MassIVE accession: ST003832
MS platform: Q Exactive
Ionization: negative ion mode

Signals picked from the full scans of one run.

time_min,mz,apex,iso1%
0.08,94.981,1.7e6,-
0.24,94.981,1.6e6,-
0.24,194.906,7.7e5,-
0.50,94.981,1.6e6,-
0.65,94.981,1.7e6,-
1.15,94.981,1.7e6,-
1.20,94.981,1.7e6,-
1.45,885.558,1.9e6,55
1.45,788.553,9.6e5,51
1.48,766.548,7.6e5,47
1.48,654.306,7.0e5,30
1.53,846.596,1.3e6,50
1.56,820.577,1.8e6,49
1.56,283.265,1.5e6,19
1.56,792.547,1.0e6,45
1.56,818.562,6.5e5,49
1.58,255.234,2.1e6,16
1.58,374.246,1.6e6,22
1.78,192.049,1.1e6,11
2.11,157.124,8.2e5,10
2.14,171.140,6.3e5,-
2.16,143.108,6.2e5,-
2.21,333.093,1.0e6,-
2.38,421.081,9.6e5,17
2.38,405.086,6.7e5,17
2.41,115.077,6.8e5,-
2.57,83.014,2.5e6,-
2.67,483.117,1.6e7,18
2.67,83.014,4.2e6,-
2.67,482.121,3.7e6,-
2.67,115.077,7.8e5,-
2.69,144.031,1.0e6,-
2.72,129.020,8.2e5,-
2.81,451.091,4.1e6,17
2.81,450.095,9.9e5,-
2.81,467.086,6.4e5,-
2.82,84.009,6.5e5,4
2.85,144.031,1.2e6,7
2.87,121.030,6.5e5,-
2.92,423.096,3.7e6,16
2.92,422.100,9.7e5,-
2.92,391.070,6.4e5,17
2.92,83.014,4.9e6,-
3.00,83.014,5.1e6,-
3.02,259.046,1.3e6,9
3.02,194.869,6.9e5,-
3.05,130.931,2.2e6,-
3.05,116.935,6.3e5,-
3.07,205.036,1.4e6,-
3.07,114.936,1.3e6,-
3.07,132.930,1.0e6,-
3.10,89.025,2.3e6,-
3.10,117.019,2.0e6,-
3.17,117.020,2.8e6,-
3.17,161.010,2.1e6,6
3.20,129.020,7.3e6,-
3.20,135.030,2.2e6,4
3.22,379.070,7.8e5,16
3.32,203.020,3.2e6,8
3.32,115.004,1.3e6,5
3.34,407.065,6.3e5,14
3.45,89.025,2.5e6,-
3.45,111.009,2.1e6,-
3.45,99.009,1.8e6,-
3.60,130.023,6.3e5,-
3.70,129.020,1.1e7,-
3.70,94.981,2.2e6,-
3.72,347.027,1.1e6,-
3.85,75.009,9.5e6,-
3.87,75.009,1.1e7,-
3.90,129.020,1.1e7,-
3.95,134.047,1.2e6,6
3.97,89.025,3.6e6,-
3.97,178.051,1.7e6,-
4.00,75.009,1.8e7,2
4.00,103.004,1.0e7,-
4.02,469.102,1.4e7,17
4.02,363.075,6.4e6,14
4.02,468.105,3.0e6,-
4.02,277.021,2.6e6,-
4.02,362.079,1.8e6,-
4.07,75.009,1.8e7,-
4.15,89.025,1.5e7,-
4.20,75.009,1.5e7,-
4.20,71.014,3.1e6,-
4.20,73.030,9.8e5,-
4.25,75.009,1.2e7,-
4.25,407.065,9.6e5,-
4.25,377.054,9.3e5,-
4.25,380.020,8.5e5,-
4.25,218.104,7.5e5,-
4.27,437.076,1.2e6,19
4.30,71.014,3.9e6,3
4.30,149.046,3.8e6,-
4.30,115.004,3.1e6,-
4.34,379.017,6.4e6,-
4.34,389.018,2.5e6,15
4.34,117.019,2.2e7,-
4.34,89.025,1.9e7,3
4.34,189.005,1.2e7,7
